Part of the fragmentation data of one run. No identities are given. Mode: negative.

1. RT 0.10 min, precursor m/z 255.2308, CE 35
255.231   100.0%; 166.052   2.1%; 74.093   1.3%

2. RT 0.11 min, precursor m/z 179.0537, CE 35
108.932   100.0%; 156.919   78.8%; 153.804   70.7%; 87.007   65.4%

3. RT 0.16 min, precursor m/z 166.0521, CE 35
166.052   100.0%; 79.955   36.0%; 68.994   3.7%; 80.963   2.9%; 122.966   1.0%

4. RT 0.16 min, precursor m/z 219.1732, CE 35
219.173   100.0%; 219.258   1.3%; 219.128   0.9%; 219.075   0.6%; 219.117   0.5%

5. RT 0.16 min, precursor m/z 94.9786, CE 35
76.968   100.0%; 94.979   87.1%

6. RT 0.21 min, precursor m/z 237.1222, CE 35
237.122   100.0%; 166.052   38.4%; 193.133   10.9%; 79.955   1.8%; 169.992   1.2%; 61.986   1.1%; 146.976   1.1%; 131.840   1.0%; 59.887   1.0%

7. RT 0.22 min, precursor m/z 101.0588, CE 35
101.059   100.0%; 56.994   88.5%; 60.991   49.6%; 61.987   10.9%; 99.041   3.5%; 73.028   2.7%; 57.033   2.0%

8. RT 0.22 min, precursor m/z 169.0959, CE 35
169.096   100.0%; 71.012   10.0%; 125.095   6.2%; 66.033   3.7%; 104.855   2.4%; 61.988   2.1%

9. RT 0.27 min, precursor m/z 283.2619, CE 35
283.262   100.0%; 166.053   3.5%; 62.914   1.4%

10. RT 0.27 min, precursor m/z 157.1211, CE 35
157.121   100.0%; 90.969   11.2%; 113.059   9.6%; 74.992   2.5%; 134.971   2.2%; 80.880   2.0%; 78.957   1.7%

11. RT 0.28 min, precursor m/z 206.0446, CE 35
166.052   100.0%; 79.955   6.2%

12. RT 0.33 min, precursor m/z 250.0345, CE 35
166.052   100.0%; 79.955   2.8%

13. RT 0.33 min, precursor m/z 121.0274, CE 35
121.027   100.0%; 93.032   19.6%; 79.956   9.8%; 92.089   8.5%; 85.954   8.0%; 109.041   8.0%; 94.991   8.0%; 79.069   6.9%

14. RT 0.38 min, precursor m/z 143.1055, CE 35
143.106   100.0%; 99.043   10.4%; 99.924   7.1%; 78.998   4.0%; 97.114   3.8%; 57.052   3.1%

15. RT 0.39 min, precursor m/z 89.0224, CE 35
89.022   100.0%; 87.007   6.0%; 71.012   4.8%; 85.986   3.5%

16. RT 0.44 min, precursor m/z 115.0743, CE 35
71.012   100.0%; 115.074   52.5%; 71.048   14.8%; 68.994   10.5%; 59.012   4.8%; 109.927   4.8%; 72.071   4.5%; 59.051   4.4%; 60.036   4.0%

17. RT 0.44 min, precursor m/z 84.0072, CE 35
71.960   100.0%; 59.027   88.0%; 76.991   84.6%; 61.163   81.9%; 54.201   76.8%; 54.106   74.2%; 50.771   73.0%

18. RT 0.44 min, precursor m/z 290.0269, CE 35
166.052   100.0%; 91.241   7.1%; 55.309   5.3%; 139.678   5.0%; 71.467   4.6%; 69.490   4.4%; 67.642   4.4%; 54.609   4.1%

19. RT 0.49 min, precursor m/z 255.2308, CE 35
255.231   100.0%; 166.052   3.4%; 184.000   1.2%; 54.072   0.8%; 57.039   0.8%; 52.981   0.7%

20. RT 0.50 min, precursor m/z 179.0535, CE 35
87.007   100.0%; 161.043   77.1%; 108.932   53.9%; 94.073   43.5%; 50.061   38.4%

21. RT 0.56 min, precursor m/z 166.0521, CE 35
166.052   100.0%; 79.955   36.7%; 68.994   4.0%; 80.963   3.2%; 122.965   1.3%

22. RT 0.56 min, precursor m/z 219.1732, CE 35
219.173   100.0%; 219.138   1.5%; 219.090   1.1%; 219.219   0.8%; 219.268   0.8%; 219.115   0.7%; 219.246   0.6%

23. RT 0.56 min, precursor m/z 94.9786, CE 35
76.968   100.0%; 94.979   88.0%

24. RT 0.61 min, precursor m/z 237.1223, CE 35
237.122   100.0%; 166.052   36.7%; 193.132   14.1%; 79.956   1.6%; 222.151   1.5%; 176.927   1.3%; 127.885   1.2%; 103.084   1.1%

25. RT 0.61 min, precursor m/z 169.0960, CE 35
169.096   100.0%; 125.095   6.1%; 71.012   5.0%; 68.012   3.3%; 66.033   2.5%; 141.920   2.0%

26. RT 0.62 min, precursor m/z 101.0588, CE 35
101.059   100.0%; 56.994   90.1%; 60.991   48.8%; 61.987   9.5%; 99.041   2.5%; 61.989   2.1%

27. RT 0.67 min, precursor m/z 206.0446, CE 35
166.052   100.0%; 79.955   7.6%

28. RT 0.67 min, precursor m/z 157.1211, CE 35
157.121   100.0%; 90.970   10.9%; 113.059   7.6%; 74.992   2.3%; 95.049   1.8%

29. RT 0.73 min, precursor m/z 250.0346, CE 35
166.052   100.0%; 79.956   3.0%

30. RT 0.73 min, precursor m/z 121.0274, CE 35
121.027   100.0%; 93.033   12.5%; 79.955   9.2%; 91.243   7.8%; 118.475   6.3%; 86.711   6.1%; 92.611   5.8%; 88.574   5.6%

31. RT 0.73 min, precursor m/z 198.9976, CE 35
128.995   100.0%; 68.994   24.9%; 58.992   19.8%; 146.985   14.3%; 180.941   2.6%; 128.956   2.0%

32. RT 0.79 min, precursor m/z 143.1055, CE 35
143.106   100.0%; 99.043   10.5%; 78.998   6.2%; 71.049   3.8%; 102.014   3.6%; 76.989   3.4%; 55.929   3.0%; 55.016   2.8%

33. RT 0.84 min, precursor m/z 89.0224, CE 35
89.022   100.0%; 73.010   7.8%; 71.012   5.4%; 59.012   4.6%; 85.939   3.6%

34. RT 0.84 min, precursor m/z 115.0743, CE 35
71.012   100.0%; 115.074   66.4%; 71.048   14.6%; 68.994   12.4%; 59.012   6.0%; 72.015   5.7%

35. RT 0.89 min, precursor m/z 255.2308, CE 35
255.231   100.0%; 166.052   3.0%; 61.987   1.4%; 167.055   1.3%; 137.061   1.3%; 246.988   1.3%

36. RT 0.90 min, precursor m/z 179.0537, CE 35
179.054   100.0%; 140.583   48.4%; 91.241   44.5%; 58.408   41.1%; 53.930   40.4%; 50.050   36.9%

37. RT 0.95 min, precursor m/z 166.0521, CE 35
166.052   100.0%; 79.955   38.5%; 68.994   4.2%; 80.963   2.9%; 122.965   1.1%

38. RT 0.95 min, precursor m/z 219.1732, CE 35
219.173   100.0%; 219.261   1.2%; 219.218   1.0%; 219.115   0.9%; 219.096   0.6%; 219.075   0.5%

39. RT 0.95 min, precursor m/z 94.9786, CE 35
76.968   100.0%; 94.979   84.4%

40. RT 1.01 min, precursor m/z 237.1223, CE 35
237.122   100.0%; 166.052   33.2%; 193.132   15.6%; 64.919   1.2%; 214.229   1.2%; 214.208   1.1%; 61.986   1.1%; 79.955   1.0%; 101.058   1.0%

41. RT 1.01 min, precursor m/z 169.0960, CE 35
169.096   100.0%; 125.095   6.8%; 71.012   4.6%; 142.122   2.9%; 82.028   2.8%; 98.853   2.2%; 66.033   2.1%; 147.102   2.1%; 83.047   2.0%; 51.064   1.9%; 60.890   1.8%; 73.107   1.7%

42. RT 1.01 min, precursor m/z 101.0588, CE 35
101.059   100.0%; 56.994   97.0%; 60.991   52.4%; 61.987   11.1%; 99.040   4.8%; 73.028   3.4%

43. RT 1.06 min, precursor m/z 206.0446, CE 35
166.052   100.0%; 79.955   8.1%

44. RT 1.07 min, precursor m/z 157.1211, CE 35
157.121   100.0%; 113.059   8.5%; 90.969   7.2%; 83.912   2.0%; 145.850   1.8%; 67.948   1.5%

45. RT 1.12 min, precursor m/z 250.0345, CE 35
166.052   100.0%; 79.955   3.1%

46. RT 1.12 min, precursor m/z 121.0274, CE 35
121.027   100.0%; 93.033   17.7%; 91.245   9.9%

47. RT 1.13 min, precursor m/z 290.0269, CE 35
166.052   100.0%; 252.908   5.2%; 268.161   5.0%; 274.956   4.6%; 63.925   4.4%

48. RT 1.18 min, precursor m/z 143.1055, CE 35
143.105   100.0%; 99.043   14.0%; 99.924   5.1%; 76.990   4.8%; 122.070   3.7%; 133.021   3.5%

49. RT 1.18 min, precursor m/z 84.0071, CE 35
81.020   100.0%; 59.177   100.0%; 61.104   94.8%; 50.759   89.3%

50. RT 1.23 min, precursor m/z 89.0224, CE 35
89.022   100.0%; 64.865   4.9%; 62.608   4.1%

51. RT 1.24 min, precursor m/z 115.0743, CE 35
71.012   100.0%; 115.074   61.2%; 71.048   18.8%; 68.994   11.8%; 111.952   4.8%

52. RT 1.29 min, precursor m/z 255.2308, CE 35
255.231   100.0%; 166.052   4.6%; 193.273   1.4%; 246.335   1.3%; 67.241   1.3%; 59.116   1.2%; 82.534   1.2%; 78.676   1.1%; 101.294   1.1%; 80.536   1.1%; 83.304   1.1%

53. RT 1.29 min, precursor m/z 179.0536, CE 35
87.007   100.0%; 85.518   92.7%; 71.012   91.9%; 129.761   85.4%; 98.631   76.9%; 62.157   70.5%; 58.903   69.5%

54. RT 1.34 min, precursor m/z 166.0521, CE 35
166.052   100.0%; 79.955   35.1%; 68.994   3.8%; 80.963   2.9%; 122.966   0.9%

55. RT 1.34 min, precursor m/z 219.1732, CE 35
219.173   100.0%; 219.254   1.1%; 219.080   1.0%; 219.115   0.8%

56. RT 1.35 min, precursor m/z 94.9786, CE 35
76.968   100.0%; 94.979   81.5%

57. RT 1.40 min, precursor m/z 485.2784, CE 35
485.278   100.0%; 53.921   4.9%; 53.918   1.0%; 469.248   0.7%

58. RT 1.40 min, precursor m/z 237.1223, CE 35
237.122   100.0%; 166.052   25.9%; 193.132   14.0%; 150.128   1.2%; 124.075   1.1%; 54.941   1.0%; 110.114   0.9%; 57.017   0.9%

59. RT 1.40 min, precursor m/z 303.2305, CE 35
303.230   100.0%; 59.012   60.7%; 259.242   22.1%; 83.048   8.5%; 157.002   8.5%; 71.012   8.4%; 205.195   8.2%; 184.077   8.2%; 169.152   8.1%; 54.989   7.9%

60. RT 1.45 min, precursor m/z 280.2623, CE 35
280.262   100.0%; 58.028   89.6%; 263.236   2.2%

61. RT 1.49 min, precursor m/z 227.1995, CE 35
227.199   100.0%; 227.289   1.2%; 227.153   1.2%; 227.099   0.8%

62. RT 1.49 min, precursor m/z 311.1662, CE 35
311.166   100.0%; 183.010   8.2%; 216.008   0.8%; 184.017   0.7%

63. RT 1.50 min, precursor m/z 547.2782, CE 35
485.278   100.0%; 53.921   4.8%

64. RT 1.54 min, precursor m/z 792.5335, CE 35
255.231   100.0%; 253.215   86.1%; 124.999   51.6%; 78.957   24.7%; 227.200   14.3%; 281.246   12.6%; 152.994   10.6%; 179.009   9.2%; 163.014   7.4%; 181.025   2.7%; 122.983   2.4%; 96.967   2.4%; 182.057   2.3%

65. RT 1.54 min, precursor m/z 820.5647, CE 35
281.246   100.0%; 255.231   93.2%; 124.999   48.2%; 78.957   22.9%; 152.994   10.0%; 179.009   7.7%; 163.014   6.7%; 253.215   5.1%; 282.249   2.9%; 254.218   2.5%; 181.025   2.5%; 195.137   2.3%; 122.983   2.2%; 127.074   2.2%

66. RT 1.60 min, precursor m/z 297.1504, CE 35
297.150   100.0%; 183.010   8.3%; 58.028   4.8%; 170.116   1.7%; 278.245   1.5%; 139.111   1.3%; 216.008   1.2%; 279.250   1.1%; 253.252   1.0%; 184.018   0.9%; 154.121   0.6%; 125.095   0.5%

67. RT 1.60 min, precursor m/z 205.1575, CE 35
205.158   100.0%; 166.052   0.5%

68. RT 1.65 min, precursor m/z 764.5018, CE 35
227.199   100.0%; 253.215   87.8%; 124.999   49.3%; 78.957   29.1%; 255.231   14.3%; 152.994   9.1%; 179.009   8.5%; 225.184   8.4%; 163.014   7.4%; 281.246   6.3%; 96.967   4.5%; 303.231   4.0%; 122.983   3.9%; 182.056   2.7%

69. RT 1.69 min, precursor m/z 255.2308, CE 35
255.230   100.0%; 255.124   1.2%

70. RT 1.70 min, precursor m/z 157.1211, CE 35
157.121   100.0%; 113.059   1.1%

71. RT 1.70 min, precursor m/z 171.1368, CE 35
171.137   100.0%; 96.958   4.6%; 127.074   2.4%

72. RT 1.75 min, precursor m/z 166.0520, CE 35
166.052   100.0%; 79.955   35.7%; 68.994   5.4%; 80.963   3.5%; 150.007   1.6%; 151.004   0.8%

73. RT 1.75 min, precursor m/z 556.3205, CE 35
255.231   100.0%; 152.994   69.8%; 78.957   34.7%; 124.999   22.5%; 180.017   9.6%; 409.233   6.2%; 96.968   6.2%; 111.955   4.9%; 179.009   4.7%; 163.014   4.1%; 110.983   3.7%; 171.004   3.0%; 464.274   3.0%; 435.249   2.9%

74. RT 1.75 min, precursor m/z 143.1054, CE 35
143.106   100.0%; 143.150   1.7%; 143.069   1.0%; 143.129   0.9%; 143.056   0.8%; 143.082   0.8%

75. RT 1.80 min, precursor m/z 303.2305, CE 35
303.230   100.0%; 59.012   48.0%; 259.242   15.4%; 284.974   13.0%; 83.049   7.4%; 222.839   5.6%; 75.008   5.4%; 79.955   5.2%

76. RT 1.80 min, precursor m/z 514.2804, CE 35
514.280   100.0%; 385.778   0.7%; 61.986   0.7%; 329.078   0.7%; 112.889   0.6%; 259.936   0.5%

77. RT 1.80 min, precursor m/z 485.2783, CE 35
485.278   100.0%; 53.921   4.9%; 53.918   1.1%

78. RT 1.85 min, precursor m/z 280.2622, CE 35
280.262   100.0%; 58.028   85.4%; 70.028   2.8%; 263.235   2.3%; 77.936   2.2%

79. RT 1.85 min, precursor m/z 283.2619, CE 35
283.262   100.0%; 283.141   1.1%; 283.328   0.9%

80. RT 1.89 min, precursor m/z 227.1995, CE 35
227.199   100.0%; 209.164   0.9%

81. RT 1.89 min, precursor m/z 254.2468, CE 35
254.247   100.0%; 58.028   2.1%; 80.973   1.1%; 236.236   0.6%; 166.051   0.6%

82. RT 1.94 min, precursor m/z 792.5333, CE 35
255.231   100.0%; 253.215   86.0%; 124.999   51.2%; 78.957   23.6%; 227.199   15.3%; 281.246   12.2%; 152.994   10.3%; 179.009   8.2%; 163.014   7.9%; 181.025   2.9%; 122.983   2.9%; 182.057   2.5%; 96.968   2.2%; 254.218   2.1%

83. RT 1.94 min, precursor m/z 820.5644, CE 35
281.246   100.0%; 255.231   94.1%; 124.999   50.4%; 78.957   22.2%; 152.994   9.9%; 179.009   8.3%; 163.014   7.2%; 253.215   5.2%; 122.983   2.6%; 96.968   2.4%; 195.136   2.3%; 181.025   2.2%; 283.260   2.1%

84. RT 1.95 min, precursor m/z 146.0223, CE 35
80.063   100.0%; 57.309   95.3%; 88.440   95.0%; 57.219   91.0%

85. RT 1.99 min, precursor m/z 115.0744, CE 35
115.074   100.0%; 71.012   0.7%

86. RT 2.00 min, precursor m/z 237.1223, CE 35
237.122   100.0%; 89.042   18.2%; 193.132   15.3%; 88.038   15.3%; 166.052   10.9%; 80.963   8.1%; 59.012   2.5%; 147.043   2.4%; 148.047   1.6%; 164.070   1.3%; 191.117   1.1%; 79.955   1.0%; 165.073   0.9%; 90.045   0.9%

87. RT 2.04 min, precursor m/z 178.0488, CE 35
87.007   100.0%; 78.957   59.2%; 83.048   58.4%; 65.050   42.9%; 60.927   37.9%

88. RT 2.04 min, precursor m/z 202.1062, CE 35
202.106   100.0%; 130.085   45.8%; 158.116   38.5%; 79.955   27.2%; 80.963   14.9%; 106.979   12.4%; 140.106   11.4%; 114.090   9.2%; 71.012   6.1%; 113.060   4.4%; 140.069   4.3%; 123.043   4.2%; 156.101   4.1%; 57.033   3.7%

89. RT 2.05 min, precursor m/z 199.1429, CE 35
181.132   100.0%; 128.995   60.6%; 135.043   22.3%; 68.994   17.1%; 58.992   14.3%; 146.985   10.0%; 182.135   3.6%; 129.998   2.6%; 119.048   2.4%; 136.047   2.2%; 139.111   2.1%; 79.955   2.0%

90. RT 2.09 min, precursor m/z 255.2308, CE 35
255.231   100.0%; 78.957   1.0%; 134.045   0.6%

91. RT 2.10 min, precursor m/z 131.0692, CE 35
73.027   100.0%; 80.963   70.2%; 103.918   62.6%; 90.969   59.0%; 86.041   39.4%

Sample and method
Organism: Mus musculus
Mass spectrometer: Thermo Q Exactive Orbitrap
Sample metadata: treatment: 13C-glucose infusion of dam for 3 hours; health: normal pregnancy (euglycemic); genotype: wild type dam; material: fetal brain; time: embryonic day 18
Title: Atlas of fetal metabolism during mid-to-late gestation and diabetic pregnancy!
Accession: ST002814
